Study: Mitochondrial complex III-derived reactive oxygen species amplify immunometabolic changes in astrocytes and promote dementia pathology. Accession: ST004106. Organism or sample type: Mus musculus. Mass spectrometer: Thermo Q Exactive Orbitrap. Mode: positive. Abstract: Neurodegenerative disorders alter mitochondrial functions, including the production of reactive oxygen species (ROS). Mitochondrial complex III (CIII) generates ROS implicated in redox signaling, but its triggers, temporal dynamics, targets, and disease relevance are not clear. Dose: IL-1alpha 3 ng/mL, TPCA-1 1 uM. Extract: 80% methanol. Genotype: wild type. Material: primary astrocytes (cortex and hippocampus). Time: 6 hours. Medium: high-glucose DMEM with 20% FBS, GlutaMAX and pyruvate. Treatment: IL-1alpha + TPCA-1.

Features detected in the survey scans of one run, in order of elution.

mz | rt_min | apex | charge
295.113 | 11.46 | 3.3e5 | -
339.064 | 11.46 | 2.9e5 | 1
147.113 | 11.46 | 2.4e5 | -
226.037 | 11.46 | 2.1e5 | -
230.051 | 11.46 | 1.6e5 | -
323.181 | 11.46 | 1.0e5 | -
112.087 | 11.46 | 9.0e4 | -
80.049 | 11.46 | 7.9e4 | -
500.148 | 11.46 | 6.4e4 | -
639.120 | 11.46 | 5.6e4 | -
162.067 | 11.48 | 3.7e5 | -
304.100 | 11.48 | 2.6e5 | -
172.060 | 11.48 | 2.1e5 | -
285.119 | 11.48 | 2.0e5 | -
290.171 | 11.48 | 1.7e5 | -
595.157 | 11.48 | 1.5e5 | -
234.144 | 11.48 | 1.3e5 | -
211.056 | 11.48 | 1.0e5 | -
415.059 | 11.48 | 8.9e4 | -
303.177 | 11.48 | 7.8e4 | -
293.071 | 11.48 | 7.4e4 | -
414.160 | 11.48 | 7.3e4 | -
339.076 | 11.48 | 6.5e4 | -
155.010 | 11.48 | 6.1e4 | -
98.060 | 11.50 | 3.8e5 | -
170.042 | 11.50 | 3.6e5 | -
130.045 | 11.50 | 2.6e5 | -
436.142 | 11.50 | 1.8e5 | -
261.155 | 11.50 | 1.8e5 | -
130.046 | 11.50 | 1.6e5 | -
270.064 | 11.50 | 1.4e5 | -
813.682 | 11.50 | 1.1e5 | 1
457.096 | 11.50 | 1.1e5 | -
493.123 | 11.50 | 8.5e4 | -
168.032 | 11.50 | 8.2e4 | -
353.094 | 11.50 | 8.1e4 | -
284.032 | 11.50 | 5.3e4 | -
199.119 | 11.50 | 3.2e4 | -
148.079 | 11.52 | 4.1e5 | -
126.022 | 11.52 | 2.2e5 | -
731.605 | 11.52 | 1.4e5 | -
166.054 | 11.52 | 1.4e5 | -
782.566 | 11.52 | 1.1e5 | -
232.100 | 11.52 | 9.5e4 | -
811.601 | 11.52 | 8.7e4 | -
218.113 | 11.52 | 8.0e4 | -
162.112 | 11.52 | 7.0e4 | -
787.601 | 11.52 | 6.8e4 | -
361.059 | 11.52 | 6.4e4 | -
471.140 | 11.52 | 6.2e4 | -
317.095 | 11.52 | 6.2e4 | -
365.104 | 11.54 | 2.4e5 | -
332.038 | 11.54 | 1.9e5 | -
353.080 | 11.54 | 1.2e5 | -
122.096 | 11.54 | 1.0e5 | -
296.106 | 11.54 | 9.8e4 | -
180.086 | 11.54 | 9.5e4 | -
199.001 | 11.54 | 9.4e4 | -
94.045 | 11.54 | 7.8e4 | -
370.003 | 11.54 | 7.7e4 | -
429.075 | 11.54 | 7.7e4 | -
304.016 | 11.54 | 7.6e4 | -
90.091 | 11.54 | 6.1e4 | -
306.075 | 11.54 | 5.9e4 | -
166.047 | 11.54 | 5.5e4 | -
91.058 | 11.54 | 5.4e4 | -
163.073 | 11.56 | 3.8e5 | -
449.143 | 11.56 | 3.1e5 | -
225.072 | 11.56 | 2.7e5 | -
169.058 | 11.56 | 1.5e5 | -
97.040 | 11.56 | 1.2e5 | -
331.110 | 11.56 | 9.8e4 | -
491.129 | 11.56 | 9.7e4 | -
237.196 | 11.56 | 9.4e4 | -
159.157 | 11.56 | 9.3e4 | -
265.111 | 11.56 | 8.2e4 | -
248.169 | 11.56 | 6.1e4 | -
188.091 | 11.56 | 5.2e4 | -
345.113 | 11.58 | 3.0e5 | 1
206.040 | 11.58 | 2.5e5 | -
145.049 | 11.58 | 1.3e5 | -
345.126 | 11.58 | 7.9e4 | -
511.096 | 11.58 | 7.0e4 | -
367.123 | 11.58 | 6.9e4 | -
227.060 | 11.58 | 5.5e4 | -
326.030 | 11.58 | 5.4e4 | -
117.066 | 11.58 | 5.3e4 | -
225.084 | 11.58 | 4.8e4 | -
471.125 | 11.58 | 4.8e4 | -
274.068 | 11.58 | 4.3e4 | -
227.069 | 11.58 | 4.0e4 | -
489.114 | 11.60 | 2.9e5 | -
200.032 | 11.60 | 2.0e5 | -
271.103 | 11.60 | 1.5e5 | -
323.144 | 11.60 | 1.1e5 | -
373.163 | 11.60 | 9.0e4 | -
240.053 | 11.60 | 8.9e4 | -
443.091 | 11.60 | 7.0e4 | -
145.062 | 11.60 | 6.6e4 | -
331.147 | 11.60 | 6.5e4 | -
